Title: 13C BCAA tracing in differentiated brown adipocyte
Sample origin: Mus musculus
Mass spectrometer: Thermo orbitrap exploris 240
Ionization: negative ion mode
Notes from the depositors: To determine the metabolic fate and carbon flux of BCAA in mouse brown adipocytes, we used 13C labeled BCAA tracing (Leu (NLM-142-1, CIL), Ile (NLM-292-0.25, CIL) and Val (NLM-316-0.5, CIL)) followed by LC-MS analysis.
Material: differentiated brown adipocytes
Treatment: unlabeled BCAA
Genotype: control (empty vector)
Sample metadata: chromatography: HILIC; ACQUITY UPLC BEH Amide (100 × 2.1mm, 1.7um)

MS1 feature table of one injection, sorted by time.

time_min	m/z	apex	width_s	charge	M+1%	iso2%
1.05	149.9867	1.4e5	14	-	-	-
1.05	424.0749	8.7e4	7	-	-	-
1.05	306.1562	8.5e4	6	-	-	-
1.07	129.0196	8.2e5	3	-	-	-
1.07	202.0704	6.6e5	17	1	8	-
1.07	187.0422	5.4e5	47	-	-	-
1.07	122.9741	3.2e5	6	-	-	-
1.07	289.9031	2.9e5	17	-	-	-
1.07	195.0079	2.9e5	10	-	-	-
1.07	94.0047	1.9e5	21	-	-	-
1.07	277.9235	1.7e5	12	-	-	-
1.07	271.9582	1.6e5	10	-	-	-
1.07	289.9801	1.5e5	10	-	-	-
1.07	288.9259	1.2e5	16	-	-	-
1.07	188.9689	1.0e5	18	-	-	-
1.07	120.0203	9.5e4	25	-	-	-
1.08	401.8955	3.9e5	10	-	-	-
1.08	328.9837	3.9e5	16	-	-	-
1.08	79.9573	3.0e5	16	-	-	-
1.08	291.9004	2.0e5	16	-	-	-
1.08	132.8679	1.5e5	12	-	-	-
1.08	286.9288	1.4e5	15	-	-	-
1.09	106.0411	3.4e5	13	-	-	-
1.09	216.9848	2.7e5	8	-	-	-
1.09	411.0075	1.2e5	15	-	-	-
1.09	292.1405	8.5e4	3	-	-	-
1.11	418.8633	4.5e5	10	1	19	61
1.11	201.0708	1.7e5	26	-	-	-
1.11	334.9170	1.6e5	15	-	-	-
1.11	336.9137	1.3e5	12	-	-	-
1.11	454.0005	1.1e5	8	-	-	-
1.11	201.0260	1.1e5	15	-	-	-
1.11	154.0371	1.1e5	20	-	-	-
1.11	321.9893	9.8e4	6	-	-	-
1.11	165.0193	8.8e4	10	-	-	-
1.11	443.1033	8.6e4	7	-	-	-
1.11	460.8479	8.4e4	7	-	-	-
1.11	147.9465	8.0e4	8	-	-	-
1.12	202.0877	1.1e6	3	-	-	-
1.12	190.9426	7.7e5	5	-	-	-
1.12	246.9103	7.4e5	16	-	-	-
1.12	203.0856	6.2e5	19	-	-	-
1.12	438.0264	5.2e5	10	1	21	-
1.12	202.0679	4.9e5	14	-	-	-
1.12	416.8662	4.4e5	10	-	-	-
1.12	79.9573	2.9e5	4	-	-	-
1.12	190.9384	2.7e5	7	-	-	-
1.12	277.0177	2.6e5	10	-	-	-
1.12	614.8308	1.7e5	11	-	-	-
1.12	616.8279	1.5e5	10	-	-	-
1.12	201.0071	1.4e5	14	-	-	-
1.12	487.8671	1.3e5	14	-	-	-
1.12	612.8336	1.2e5	10	-	-	-
1.12	309.9530	1.2e5	6	-	-	-
1.12	330.9808	1.1e5	12	-	-	-
1.12	523.0047	1.1e5	10	-	-	-
1.12	119.9940	8.8e4	11	-	-	-
1.12	485.8700	7.5e4	8	-	-	-
1.14	284.9397	1.1e6	13	1	9	74
1.14	275.9264	9.3e5	21	1	7	-
1.14	145.9651	8.6e5	11	-	-	-
1.14	365.0198	5.8e5	11	1	20	70
1.14	326.9868	5.1e5	10	-	-	-
1.14	474.0979	3.4e5	10	-	-	-
1.14	158.9391	2.1e5	46	-	-	-
1.14	127.0402	1.7e5	6	-	-	-
1.14	566.9874	1.3e5	10	-	-	-
1.14	333.8853	1.1e5	12	-	-	-
1.14	447.0788	1.0e5	7	-	-	-
1.14	335.9838	9.0e4	5	-	-	-
1.14	311.9502	8.1e4	4	-	-	-
1.15	163.0401	9.6e5	6	-	-	-
1.15	190.9439	8.6e5	6	-	-	-
1.15	190.9431	8.4e5	7	-	-	-
1.15	248.9074	7.7e5	17	-	-	-
1.15	406.8834	4.4e5	11	-	-	-
1.15	384.9013	3.4e5	9	-	-	-
1.15	250.9043	3.2e5	14	-	-	-
1.15	564.9902	1.9e5	9	-	-	-
1.15	288.9337	1.9e5	14	-	-	-
1.15	175.0612	1.5e5	15	-	-	-
1.15	323.0096	1.1e5	9	-	-	-
1.15	92.9280	9.6e4	17	-	-	-
1.15	144.9581	7.7e4	4	-	-	-
1.17	188.9462	1.1e6	10	-	-	-
1.17	146.0248	3.7e5	25	-	-	-
1.17	188.9640	2.8e5	5	-	-	-
1.17	211.0382	2.3e5	9	-	-	-
1.17	487.0933	2.0e5	8	-	-	-
1.17	485.1318	1.6e5	9	-	-	-
1.17	333.1114	1.5e5	10	-	-	-
1.17	264.8815	1.5e5	13	-	-	-
1.17	143.9125	1.5e5	9	-	-	-
1.17	374.9807	1.1e5	7	-	-	-
1.17	184.0287	1.1e5	34	-	-	-
1.17	422.0779	1.0e5	21	-	-	-
1.17	439.0721	9.5e4	10	-	-	-
1.17	499.0140	8.6e4	11	-	-	-
1.17	133.0507	7.7e4	6	-	-	-
1.18	483.1347	2.0e5	10	-	-	-
1.18	222.7649	1.7e5	7	-	-	-
1.18	423.0617	1.6e5	10	-	-	-
1.18	186.0456	1.5e5	31	-	-	-
1.18	211.7860	1.4e5	9	-	-	-
1.18	489.0904	1.4e5	4	-	-	-
1.18	273.9553	1.3e5	11	-	-	-
1.18	160.8430	1.1e5	4	-	-	-
1.18	250.8722	1.1e5	3	-	-	-
1.18	91.0553	1.0e5	10	-	-	-
1.18	331.8884	9.3e4	15	-	-	-
1.20	165.8944	8.6e5	9	-	-	-
1.20	163.8965	7.5e5	9	-	-	-
1.20	178.8442	2.9e5	5	-	-	-
1.20	182.8253	2.8e5	3	-	-	-
1.20	180.8420	2.6e5	6	-	-	-
1.20	292.8576	2.4e5	5	-	-	-
1.20	141.9146	1.8e5	9	-	-	-
1.20	180.8272	1.8e5	5	-	-	-
1.20	290.8598	1.7e5	5	-	-	-
1.20	306.1561	1.4e5	6	-	-	-
1.20	176.8174	1.3e5	10	-	-	-
1.20	259.7317	1.3e5	4	-	-	-
1.20	167.8516	1.3e5	8	-	-	-
1.20	83.0251	1.2e5	46	-	-	-
1.20	224.8838	1.2e5	9	-	-	-
1.20	253.0403	1.1e5	44	-	-	-
1.20	491.0283	1.1e5	9	-	-	-
1.20	315.0277	1.1e5	3	-	-	-
1.20	313.0295	1.1e5	4	-	-	-
1.20	185.0126	1.0e5	11	-	-	-
1.20	158.0612	1.0e5	11	-	-	-
1.20	243.8995	9.8e4	23	-	-	-
1.20	373.1017	8.4e4	8	-	-	-
1.20	201.0176	8.1e4	7	-	-	-
1.21	163.0401	1.1e6	6	1	15	-
1.21	203.0743	8.7e5	33	-	-	-
1.21	217.0830	3.5e5	4	-	-	-
1.21	101.0244	2.7e5	11	-	-	-
1.21	425.0591	1.8e5	8	-	-	-
1.21	262.9530	1.8e5	4	-	-	-
1.21	150.0231	1.8e5	9	-	-	-
1.21	226.8819	1.6e5	9	-	-	-
1.21	169.8496	1.5e5	10	-	-	-
1.21	143.0715	1.3e5	7	-	-	-
1.21	482.1759	1.2e5	5	-	-	-
1.21	372.9843	1.2e5	8	-	-	-
1.21	301.6832	1.1e5	7	-	-	-
1.21	241.9685	9.5e4	11	-	-	-
1.23	178.8155	1.7e5	10	-	-	-
1.23	213.7842	1.6e5	10	-	-	-
1.23	345.1008	1.3e5	4	-	-	-
1.23	260.9551	1.2e5	7	-	-	-
1.23	305.1243	1.1e5	21	-	-	-
1.23	97.0407	8.9e4	33	-	-	-
1.24	296.0990	2.1e5	8	-	-	-
1.24	129.0921	2.1e5	12	-	-	-
1.24	327.9848	7.8e4	6	-	-	-
1.24	424.0746	7.6e4	7	-	-	-
1.25	203.0860	4.8e5	32	-	-	-
1.25	202.0902	3.2e5	24	-	-	-
1.25	79.9573	3.1e5	9	-	-	-
1.25	129.0656	2.1e5	5	-	-	-
1.25	263.1290	1.7e5	9	-	-	-
1.25	244.0245	1.7e5	9	-	-	-
1.25	269.0799	1.4e5	12	-	-	-
1.25	85.9996	1.2e5	17	-	-	-
1.25	349.1499	1.2e5	10	-	-	-
1.25	132.0633	9.0e4	12	-	-	-
1.27	202.0514	7.6e5	12	1	15	-
1.27	88.0040	4.3e5	73	-	-	-
1.27	129.0703	1.6e5	11	-	-	-
1.27	229.1447	1.3e5	16	-	-	-
1.27	293.9945	9.5e4	7	-	-	-
1.27	129.0937	7.6e4	11	-	-	-
1.28	124.9716	8.9e5	17	-	-	-
1.28	267.0852	8.6e5	12	-	-	-
1.28	356.1712	5.5e5	9	1	25	-
1.28	197.0434	5.1e5	31	-	-	-
1.28	297.0749	1.7e5	11	-	-	-
1.28	423.2388	1.1e5	6	-	-	-
1.28	134.0460	1.0e5	5	-	-	-
1.28	157.0507	9.4e4	6	-	-	-
1.28	362.1817	9.0e4	9	-	-	-
1.28	191.9549	7.6e4	5	-	-	-
1.30	129.0639	3.0e5	12	-	-	-
1.30	182.9887	2.6e5	55	-	-	-
1.30	202.0947	2.0e5	16	-	-	-
1.30	101.0357	1.7e5	10	-	-	-
1.30	189.0112	1.6e5	10	-	-	-
1.30	202.0636	1.6e5	10	-	-	-
1.30	329.1527	1.4e5	10	-	-	-
1.30	275.0209	1.1e5	11	-	-	-
1.30	323.0024	7.9e4	9	-	-	-
1.31	211.0588	1.1e6	15	1	11	-
1.31	115.0371	6.5e5	5	-	-	-
1.31	225.0436	2.3e5	13	-	-	-
1.31	295.1148	2.1e5	10	-	-	-
1.31	164.0565	1.6e5	7	-	-	-
1.31	114.9362	1.5e5	7	-	-	-
1.31	252.1010	1.4e5	10	-	-	-
1.31	185.1184	1.2e5	16	-	-	-
1.31	227.9975	8.4e4	10	-	-	-
1.31	204.9243	8.1e4	9	-	-	-
1.31	125.8997	7.8e4	6	-	-	-
1.33	141.0170	1.0e6	22	-	-	-
1.33	160.9744	1.8e5	17	-	-	-
1.33	292.1404	1.6e5	6	-	-	-
1.33	282.0832	9.5e4	10	-	-	-
1.33	356.0478	7.5e4	17	-	-	-
1.34	172.9579	1.5e5	7	-	-	-
1.34	283.0591	1.3e5	13	-	-	-
1.34	505.0940	1.1e5	5	-	-	-
1.34	290.9690	1.1e5	10	-	-	-
1.34	321.0054	1.0e5	17	-	-	-
1.34	327.2543	8.4e4	4	-	-	-
1.34	247.9177	8.3e4	34	-	-	-
1.34	263.1346	8.2e4	24	-	-	-
1.34	366.0777	7.9e4	10	-	-	-
1.36	214.0334	8.2e5	12	-	-	-
1.36	187.0146	3.6e5	11	-	-	-
1.36	230.0072	1.4e5	13	-	-	-
1.36	183.0662	1.0e5	16	-	-	-
1.36	274.0757	9.2e4	17	-	-	-
1.36	92.9280	8.9e4	12	-	-	-
1.36	128.0718	8.7e4	17	-	-	-
1.36	135.9211	8.2e4	17	-	-	-
1.36	143.9915	7.8e4	20	-	-	-
1.37	202.0737	9.3e5	7	-	-	-
1.37	129.0602	7.5e5	6	-	-	-
1.37	199.0379	5.2e5	11	-	-	-
1.37	293.1245	3.6e5	9	-	-	-
1.37	123.9752	2.3e5	47	-	-	-
1.37	159.0663	2.1e5	10	-	-	-
1.37	279.1087	1.8e5	12	-	-	-
1.37	205.9677	1.5e5	17	-	-	-
1.37	200.0021	1.3e5	6	-	-	-
1.37	164.0023	1.2e5	12	-	-	-
1.37	115.0289	8.8e4	30	-	-	-
1.37	202.9886	7.7e4	4	-	-	-
1.39	291.1088	4.0e5	6	1	11	-
1.39	197.0223	3.2e5	9	-	-	-
1.39	79.9573	3.0e5	6	-	-	-
1.39	167.8368	2.7e5	18	-	-	-
1.39	224.0414	2.3e5	8	-	-	-
1.39	474.0978	2.2e5	17	-	-	-
1.39	355.0543	1.4e5	7	-	-	-
1.39	227.0329	1.3e5	13	-	-	-
1.39	355.2235	1.2e5	8	-	-	-
1.39	199.0193	1.1e5	10	-	-	-
1.39	360.1297	1.1e5	12	-	-	-
1.39	207.0513	1.1e5	7	-	-	-
1.39	427.1974	1.0e5	9	-	-	-
1.39	332.8955	1.0e5	29	-	-	-
1.39	523.0042	9.1e4	14	-	-	-
1.40	161.0455	3.9e5	10	-	-	-
1.40	221.0667	3.7e5	10	-	-	-
1.40	277.0929	2.2e5	9	-	-	-
1.40	169.8338	2.2e5	17	-	-	-
1.40	124.9801	2.1e5	23	-	-	-
1.40	145.0507	1.7e5	10	-	-	-
1.40	358.9671	1.1e5	17	-	-	-
1.40	357.1010	1.1e5	24	-	-	-
1.40	223.8725	9.0e4	10	-	-	-
1.40	199.1707	7.6e4	11	-	-	-
1.40	163.0071	7.5e4	15	-	-	-
1.41	173.0456	4.0e5	15	-	-	-
1.41	201.0348	2.6e5	9	-	-	-
1.41	244.8974	1.5e5	30	-	-	-
1.41	102.0197	1.1e5	7	-	-	-
1.41	338.9853	1.0e5	26	-	-	-
1.41	171.8316	9.0e4	27	-	-	-
1.41	165.0193	8.0e4	9	-	-	-
1.43	115.0764	7.9e5	15	-	-	-
1.43	163.0612	3.8e5	10	-	-	-
1.43	124.9840	2.2e5	43	-	-	-
1.43	297.1346	1.6e5	13	-	-	-
1.43	336.9891	1.3e5	14	-	-	-
1.43	499.0141	1.2e5	12	-	-	-
1.44	165.0557	7.3e5	4	-	-	-
1.44	353.0197	7.3e5	10	1	14	76
1.44	206.9615	3.0e5	17	-	-	-
1.44	71.0139	2.8e5	10	-	-	-
1.44	289.1018	1.1e5	25	-	-	-
1.44	354.9984	9.4e4	10	-	-	-
1.44	190.9365	8.1e4	8	-	-	-
1.44	261.0052	7.8e4	10	-	-	-
1.44	345.1009	7.6e4	22	-	-	-
1.46	351.0040	5.6e5	10	1	15	68
1.46	203.0878	3.5e5	5	-	-	-
1.46	158.9774	2.9e5	16	-	-	-
1.46	253.0694	2.8e5	17	-	-	-
1.46	202.1000	1.7e5	24	-	-	-
1.46	413.1816	1.4e5	13	-	-	-
1.46	217.8781	1.1e5	8	-	-	-
1.46	209.0126	1.1e5	7	-	-	-
1.46	357.0138	9.9e4	8	-	-	-
1.46	147.0122	8.9e4	19	-	-	-
1.46	130.9573	8.0e4	23	-	-	-
1.46	363.0040	8.0e4	6	-	-	-
1.47	188.9582	4.5e5	5	-	-	-
1.47	202.0689	3.1e5	7	-	-	-
1.47	337.0239	2.4e5	10	-	-	-
1.47	357.1552	2.3e5	12	-	-	-
1.47	305.0121	1.5e5	25	-	-	-
1.47	243.8995	1.3e5	24	-	-	-
1.47	355.0547	1.2e5	8	-	-	-
1.47	201.0585	9.3e4	29	-	-	-
1.49	190.9536	6.3e5	18	-	-	-
1.49	101.0244	5.2e5	9	-	-	-
1.49	188.9443	3.2e5	8	-	-	-
1.49	200.0175	2.8e5	31	-	-	-
1.49	310.9911	1.9e5	8	-	-	-
1.49	489.0902	1.3e5	10	-	-	-
1.49	235.9848	9.2e4	10	-	-	-
1.50	268.9409	4.1e5	28	-	-	-
1.50	334.9170	2.2e5	19	-	-	-
1.50	487.0933	1.7e5	10	-	-	-
1.50	196.8530	1.5e5	24	-	-	-
1.50	188.9367	9.6e4	23	-	-	-
1.52	193.9491	8.9e5	9	-	-	-
1.52	115.0375	8.5e5	11	-	-	-
1.52	151.0071	5.2e5	17	-	-	-
1.52	308.9941	3.0e5	8	-	-	-
1.52	209.0669	1.7e5	11	-	-	-
1.52	327.9846	1.3e5	17	-	-	-
1.52	266.9906	1.1e5	17	-	-	-
1.52	286.9514	9.5e4	22	-	-	-
1.52	222.9010	9.5e4	16	-	-	-
1.52	564.9900	8.7e4	13	-	-	-
1.52	394.9229	8.5e4	4	-	-	-
1.53	203.0742	6.3e5	3	-	-	-
1.53	79.9573	3.8e5	8	-	-	-
1.53	190.9577	3.4e5	10	-	-	-
1.53	223.9272	2.3e5	39	-	-	-
1.53	188.9629	2.0e5	11	-	-	-
1.53	246.9588	1.7e5	24	-	-	-
1.53	296.9941	1.1e5	21	-	-	-
1.53	284.9149	1.1e5	11	-	-	-
1.53	180.9344	8.4e4	39	-	-	-
1.55	188.9457	9.1e5	11	-	-	-
1.55	190.9429	5.9e5	17	-	-	-
1.55	328.9782	5.7e5	20	-	-	-
1.55	292.9312	2.8e5	34	-	-	-
1.55	188.9605	2.7e5	16	-	-	-
1.55	406.8834	2.2e5	17	-	-	-
1.55	342.9544	1.6e5	21	-	-	-
1.55	172.9987	1.4e5	25	-	-	-
1.55	221.8748	1.2e5	37	-	-	-
1.55	341.2078	1.2e5	14	-	-	-
1.55	487.0480	1.1e5	17	-	-	-
1.55	393.8824	1.0e5	31	-	-	-
1.55	353.9178	9.9e4	24	-	-	-
1.55	616.8279	9.7e4	17	-	-	-
1.55	142.9822	7.6e4	40	-	-	-
1.55	291.9775	7.6e4	17	-	-	-
1.56	417.1166	2.6e5	16	-	-	-
1.56	188.9412	2.0e5	20	-	-	-
1.56	175.0361	1.4e5	57	-	-	-
1.56	344.9516	1.3e5	20	-	-	-
1.56	190.9373	1.2e5	7	-	-	-
1.56	149.0455	9.8e4	10	-	-	-
1.56	538.9219	8.3e4	16	-	-	-
1.57	188.9572	9.3e5	20	1	8	10
1.57	382.9043	6.3e5	17	-	-	-
1.57	418.8633	3.7e5	18	1	15	-
1.57	102.0642	1.7e5	12	-	-	-
1.57	202.0971	1.6e5	7	-	-	-
1.57	113.9914	1.5e5	37	-	-	-
1.57	115.0486	1.4e5	13	-	-	-
1.57	202.0571	1.3e5	14	-	-	-
1.57	188.9693	1.3e5	12	-	-	-
1.57	115.0518	9.8e4	29	-	-	-
1.59	170.9969	1.0e6	3	-	-	-
1.59	203.0742	6.3e5	11	-	-	-
1.59	149.9946	1.5e5	85	-	-	-
1.59	426.0608	1.4e5	21	-	-	-
1.59	298.9912	7.9e4	11	-	-	-
1.60	190.9439	5.3e5	10	-	-	-
1.60	415.1197	4.1e5	15	1	30	-
1.60	285.1822	4.0e5	15	-	-	-
1.60	115.0450	2.4e5	9	-	-	-
1.60	261.1376	2.4e5	18	-	-	-
1.60	193.0256	1.4e5	29	-	-	-
1.62	194.8558	1.6e5	27	-	-	-
1.62	343.0068	1.6e5	10	-	-	-
1.62	211.0724	1.1e5	8	-	-	-
1.62	158.0612	1.0e5	22	-	-	-
1.62	121.9997	9.5e4	18	-	-	-
1.62	340.9518	9.1e4	7	-	-	-
1.62	418.1199	8.2e4	7	-	-	-
1.63	288.1567	3.7e5	16	1	17	-
1.63	341.0097	2.4e5	10	-	-	-
1.63	377.9083	1.5e5	35	-	-	-
1.63	330.9753	1.5e5	17	-	-	-
1.63	329.9816	1.2e5	17	-	-	-
1.63	151.0513	1.0e5	8	-	-	-
1.63	382.9371	8.7e4	8	-	-	-
1.65	404.8863	1.0e6	19	-	-	-
1.65	326.9811	9.5e5	19	-	-	-
1.65	255.9746	4.4e5	7	-	-	-
